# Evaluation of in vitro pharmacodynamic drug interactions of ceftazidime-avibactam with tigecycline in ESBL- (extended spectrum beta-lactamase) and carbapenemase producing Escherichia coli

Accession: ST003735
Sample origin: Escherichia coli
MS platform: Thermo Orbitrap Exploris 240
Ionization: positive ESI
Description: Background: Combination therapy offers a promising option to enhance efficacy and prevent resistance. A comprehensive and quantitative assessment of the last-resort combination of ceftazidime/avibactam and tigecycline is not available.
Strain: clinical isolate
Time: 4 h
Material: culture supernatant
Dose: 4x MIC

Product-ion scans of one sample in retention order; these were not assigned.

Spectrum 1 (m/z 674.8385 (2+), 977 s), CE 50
m/z	RelativeIntensity
143.0818	25
152.0810	9
155.0810	10
170.0460	7
171.0766	22
197.1029	33
211.1107	10
228.4193	27
246.5591	7
268.1286	11
483.2411	13
568.2708	9
610.8141	13
674.8380	100
1135.5408	16
1141.3813	9

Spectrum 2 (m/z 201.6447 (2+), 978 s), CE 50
m/z	RelativeIntensity
55.0543	26
57.4218	13
64.8441	13
70.0652	29
72.0807	98
75.1097	13
82.3023	12
84.0807	64
175.1193	16
224.1544	12
228.4242	100
267.9153	11

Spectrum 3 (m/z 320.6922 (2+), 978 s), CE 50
m/z	RelativeIntensity
76.1389	7
79.0331	8
84.0807	100
93.0447	11
110.0711	90
129.1023	20
137.8891	8
147.1129	9
158.4162	8
175.6118	8
223.1556	13
228.4261	55
317.2456	8
376.7084	9
418.3366	7

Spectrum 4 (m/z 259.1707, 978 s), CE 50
m/z	RelativeIntensity
84.0446	12
84.0807	100
86.0963	13
100.1124	9

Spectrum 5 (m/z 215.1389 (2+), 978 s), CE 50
m/z	RelativeIntensity
70.0650	100
72.0806	3
116.0708	2
215.1390	4
228.4105	2

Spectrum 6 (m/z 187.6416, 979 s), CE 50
m/z	RelativeIntensity
70.0651	44
72.0807	61
84.0807	100

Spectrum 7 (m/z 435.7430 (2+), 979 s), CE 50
m/z	RelativeIntensity
132.8872	13
136.1889	13
228.4173	100
241.0445	12

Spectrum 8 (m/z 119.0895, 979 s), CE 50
m/z	RelativeIntensity
45.3035	24
49.8380	29
50.1007	23
56.7211	24
69.4764	29
73.0842	100

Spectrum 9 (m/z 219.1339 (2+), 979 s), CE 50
m/z	RelativeIntensity
56.0495	24
60.0443	47
64.5365	13
67.8646	14
70.6455	13
72.0808	28
74.0599	100
79.9819	12
84.0805	17
86.0960	60
142.6875	12
163.2425	14
170.8368	11
183.0315	11
185.3909	11
228.4130	45
265.9760	13

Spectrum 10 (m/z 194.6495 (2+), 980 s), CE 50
m/z	RelativeIntensity
69.6316	8
70.0650	8
84.0440	9
84.0807	98
86.0964	12
87.9995	7
98.0601	8
145.1071	8
173.3430	7
228.3948	17
228.4258	100
271.9064	8

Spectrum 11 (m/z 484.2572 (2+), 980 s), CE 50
m/z	RelativeIntensity
228.4194	100
315.2538	81
319.3583	83
404.2142	71
417.0043	73
474.5273	81

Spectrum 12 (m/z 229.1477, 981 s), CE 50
m/z	RelativeIntensity
70.0651	100
84.0807	7

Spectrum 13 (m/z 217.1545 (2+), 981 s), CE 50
m/z	RelativeIntensity
70.0651	28
72.0807	100
84.0810	8
87.4581	7
110.7966	7
124.8934	7
158.3757	7
219.1441	9
228.4020	63
228.4348	48
418.8844	7

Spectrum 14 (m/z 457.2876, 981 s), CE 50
m/z	RelativeIntensity
70.0650	100
84.0809	70
131.0691	16
136.1321	16
457.2852	67

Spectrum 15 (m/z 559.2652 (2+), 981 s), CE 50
m/z	RelativeIntensity
126.1824	16
129.1033	22
228.4090	100
228.4399	30
562.8459	17
753.9635	15
823.8887	16

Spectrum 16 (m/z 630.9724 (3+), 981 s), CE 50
m/z	RelativeIntensity
228.4161	100
288.7306	23
667.3438	25

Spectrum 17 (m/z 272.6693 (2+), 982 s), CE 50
m/z	RelativeIntensity
59.1888	9
60.0445	14
60.0557	28
70.0651	100
72.0809	26
75.9575	10
80.7647	10
84.0807	36
112.0872	13
129.1034	13
140.0803	11
228.4060	55
228.4366	17
330.3568	12
449.4235	9
474.3439	11

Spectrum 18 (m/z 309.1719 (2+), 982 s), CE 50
m/z	RelativeIntensity
70.0652	20
77.9160	8
81.8391	8
84.0808	100
93.8868	7
112.0874	9
129.1021	79
151.1031	7
159.0766	8
175.1193	17
228.4180	45
253.0448	8
258.1081	10
386.7454	7
432.2197	19

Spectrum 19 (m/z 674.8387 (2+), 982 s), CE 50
m/z	RelativeIntensity
171.0762	30
197.1046	19
228.4046	43
228.4346	30
246.4246	13
292.4577	13
301.5863	13
570.8483	13
674.8397	100

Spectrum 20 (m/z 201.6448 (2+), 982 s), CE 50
m/z	RelativeIntensity
55.0542	33
58.6530	16
70.0653	57
72.0808	100
84.0808	77
106.6549	16
112.9018	16
133.6774	17
175.1181	16
184.8794	16
228.4280	29
361.2481	17

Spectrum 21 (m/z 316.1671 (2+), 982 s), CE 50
m/z	RelativeIntensity
70.0650	100
72.0807	28
72.1304	18
91.5750	20
92.1448	18
94.4642	17
103.9076	17
105.8761	18
109.3842	20
117.3590	19
197.1039	23
201.2586	18
228.4168	37
232.1392	23

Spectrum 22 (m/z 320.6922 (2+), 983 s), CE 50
m/z	RelativeIntensity
84.0806	100
95.9625	11
110.0711	93
129.1026	20
130.0858	13
148.1524	9
178.1338	12
205.3666	10
217.9132	11
223.1555	22
228.3956	19
228.4268	42
384.2838	11

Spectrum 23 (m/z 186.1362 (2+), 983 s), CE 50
m/z	RelativeIntensity
51.4945	10
52.4177	10
60.7781	9
70.0650	10
84.0807	72
86.0965	13
87.4825	8
94.6360	9
96.8375	8
228.4177	100
355.5092	9

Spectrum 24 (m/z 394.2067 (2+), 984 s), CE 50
m/z	RelativeIntensity
84.0809	73
129.1022	46
146.9901	21
182.6504	26
228.3997	62
228.4317	100
515.2556	44

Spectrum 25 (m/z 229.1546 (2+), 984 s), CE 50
m/z	RelativeIntensity
70.0651	100
84.0807	12
229.1547	6

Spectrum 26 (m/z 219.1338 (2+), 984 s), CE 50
m/z	RelativeIntensity
55.4769	15
55.6326	14
56.0495	30
57.1359	16
60.0443	69
62.6509	14
70.5431	18
72.0808	36
74.0599	100
80.4321	14
84.0809	53
86.0966	46
119.2341	14
136.0759	31
168.4056	15
209.3739	14
224.8522	15
228.4029	31
228.4312	29
346.9196	16
365.1880	16
435.2776	14

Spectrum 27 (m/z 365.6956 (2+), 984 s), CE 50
m/z	RelativeIntensity
76.7535	18
84.0809	71
87.1195	20
98.9047	19
103.3331	22
113.4566	19
120.4697	21
129.1021	55
175.1105	21
204.4787	23
228.4173	100
275.4229	21
584.4597	20
622.4276	20

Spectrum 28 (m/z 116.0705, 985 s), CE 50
m/z	RelativeIntensity
70.0650	100
116.0705	23

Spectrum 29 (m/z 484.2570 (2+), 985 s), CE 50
m/z	RelativeIntensity
102.0658	57
123.6792	64
187.1087	73
217.2749	55
228.4177	100
439.9390	59
484.2578	88
798.9503	58

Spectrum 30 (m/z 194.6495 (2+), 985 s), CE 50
m/z	RelativeIntensity
58.0654	14
61.4292	12
61.4904	12
70.0651	18
82.9006	12
84.0808	78
86.0960	12
102.9966	11
105.6192	11
110.1138	11
135.0448	14
181.9961	11
228.4228	100
234.2600	10
385.5215	12

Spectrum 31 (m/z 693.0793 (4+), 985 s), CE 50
m/z	RelativeIntensity
228.4076	100
1237.4496	18
1388.7612	17
1394.1792	18

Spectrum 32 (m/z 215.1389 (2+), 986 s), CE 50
m/z	RelativeIntensity
70.0650	100
72.0806	3
116.0706	2
215.1384	5
228.4107	9

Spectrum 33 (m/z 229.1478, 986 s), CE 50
m/z	RelativeIntensity
70.0650	100
84.0807	9

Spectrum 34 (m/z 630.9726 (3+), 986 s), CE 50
m/z	RelativeIntensity
209.8969	64
228.4045	100
759.8994	100
760.4036	93
792.5285	63
989.5290	52
1022.8124	56
1505.1392	54

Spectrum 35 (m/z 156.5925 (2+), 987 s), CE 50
m/z	RelativeIntensity
54.4837	2
56.0494	3
60.0556	18
68.6001	2
70.0650	39
72.0810	3
81.0444	3
82.0525	9
83.0603	20
93.0448	10
95.0608	4
110.0712	100
111.0559	3
111.0749	4
112.0869	3
115.8613	2
116.0707	9
130.0978	4
158.0932	3
175.1194	9
228.4146	9
281.5111	2

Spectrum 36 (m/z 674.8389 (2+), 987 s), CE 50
m/z	RelativeIntensity
228.4006	74
228.4326	100
256.5422	22
674.8414	64

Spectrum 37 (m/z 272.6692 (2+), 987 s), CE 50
m/z	RelativeIntensity
70.0650	100
72.0809	24
72.5010	12
84.0810	14
94.2868	12
99.5268	12
103.2685	12
192.5582	12
228.4115	47

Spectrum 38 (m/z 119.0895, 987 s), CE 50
m/z	RelativeIntensity
43.2772	28
56.3488	28
63.6953	30
73.0842	100
81.6254	33
86.3071	37

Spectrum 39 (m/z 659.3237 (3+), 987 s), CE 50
m/z	RelativeIntensity
228.4123	100
269.5937	8
859.7710	8
911.4446	9

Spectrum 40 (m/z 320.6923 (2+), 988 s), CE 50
m/z	RelativeIntensity
74.7432	19
84.0808	100
110.0715	80
129.1015	22
143.7393	22
185.3428	20
228.4285	59
341.5227	22
593.7247	20

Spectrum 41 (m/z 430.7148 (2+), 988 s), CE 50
m/z	RelativeIntensity
94.9168	13
129.1024	23
228.4181	100

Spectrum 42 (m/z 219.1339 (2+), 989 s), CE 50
m/z	RelativeIntensity
56.0495	21
60.0444	48
70.5469	13
72.0807	29
74.0599	100
84.0810	38
86.0966	44
128.4502	12
130.0865	14
132.1030	18
140.3674	12
173.1280	16
186.8964	11
228.3985	26
228.4292	39
426.8995	15

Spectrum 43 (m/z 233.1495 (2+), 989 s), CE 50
m/z	RelativeIntensity
50.6743	11
56.0495	20
74.0599	100
86.0966	57
112.4178	11
132.1021	19
168.8669	14
228.4178	43

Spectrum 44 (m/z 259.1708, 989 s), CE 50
m/z	RelativeIntensity
51.6862	20
62.5522	22
84.0445	48
84.0805	100
139.2894	19
142.6239	20
228.4099	40

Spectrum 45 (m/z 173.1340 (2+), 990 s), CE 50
m/z	RelativeIntensity
60.0807	26
70.0649	90
71.6315	11
74.5800	11
84.0806	100
93.6787	10
175.1182	18
181.5378	10
190.1618	10
228.4101	14
341.0292	11

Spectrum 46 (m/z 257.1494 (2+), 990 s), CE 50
m/z	RelativeIntensity
70.0651	18
84.0810	19
98.0602	23
98.0965	100
135.0153	7
140.0480	7
188.9401	7
223.1443	10
225.5707	8
228.4244	54

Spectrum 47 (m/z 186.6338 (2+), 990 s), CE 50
m/z	RelativeIntensity
50.8551	8
69.0181	8
70.0650	55
80.5819	6
84.0809	29
96.8512	7
228.4113	100
231.3850	8

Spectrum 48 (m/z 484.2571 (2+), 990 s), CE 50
m/z	RelativeIntensity
105.6764	13
228.4236	100
251.0043	14
619.3772	18

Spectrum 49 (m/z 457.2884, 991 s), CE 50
m/z	RelativeIntensity
57.5593	13
60.7062	13
70.0651	47
71.3811	13
85.3244	14
163.7413	13
228.4176	100
241.3109	18
371.5920	13
440.1386	14
457.2854	21

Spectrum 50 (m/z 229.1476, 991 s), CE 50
m/z	RelativeIntensity
70.0650	100
84.0807	3
86.0964	2

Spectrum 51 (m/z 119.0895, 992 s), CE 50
m/z	RelativeIntensity
56.8408	42
70.3609	46
72.2770	43
73.0838	100
95.2903	48

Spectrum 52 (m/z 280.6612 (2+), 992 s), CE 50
m/z	RelativeIntensity
70.0652	18
73.9557	15
84.0437	14
84.0808	100
99.8619	17
106.0295	14
204.7746	14
217.9679	17
228.4144	52
239.3411	14
295.4365	16
314.2382	15
352.3029	14
376.7607	15
438.3492	17

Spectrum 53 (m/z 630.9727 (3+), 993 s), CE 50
m/z	RelativeIntensity
228.4056	100
238.3088	31
277.0962	27
1228.0486	27

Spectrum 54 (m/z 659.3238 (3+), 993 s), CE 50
m/z	RelativeIntensity
228.4319	100
521.2153	54
611.3917	50
902.9412	69
1118.4425	53
1382.9197	70
1515.3347	63
1819.8141	63

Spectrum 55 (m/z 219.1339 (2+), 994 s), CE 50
m/z	RelativeIntensity
51.4816	12
56.0494	16
56.4560	12
60.0444	48
71.4400	11
72.0808	22
74.0599	84
84.0809	68
86.0962	59
102.2534	12
125.9856	11
132.1023	13
132.3828	11
140.7657	11
173.1279	13
181.3144	11
228.3974	37
228.4294	100

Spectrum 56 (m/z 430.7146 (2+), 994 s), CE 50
m/z	RelativeIntensity
121.7942	15
172.2438	15
228.4062	100
228.4382	42
369.2348	16
562.2289	18
676.5677	17

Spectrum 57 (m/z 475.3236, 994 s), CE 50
m/z	RelativeIntensity
56.6324	4
74.4337	4
75.2073	4
84.0806	41
129.1019	10
228.3916	6
228.4176	100
379.4299	5

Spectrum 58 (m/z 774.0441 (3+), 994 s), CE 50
m/z	RelativeIntensity
209.0069	15
227.9637	15
228.3535	17
228.4173	100
228.4781	19
752.7123	35
843.9778	16
1618.0751	17
1708.2010	18

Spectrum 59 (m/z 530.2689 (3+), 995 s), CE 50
m/z	RelativeIntensity
228.4174	100
305.3306	8
455.2455	7
500.9934	7
586.9262	7
1457.6899	8

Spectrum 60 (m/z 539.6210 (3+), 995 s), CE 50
m/z	RelativeIntensity
192.0079	14
227.5441	14
228.4173	100
305.2717	14
809.6251	14
869.4107	15
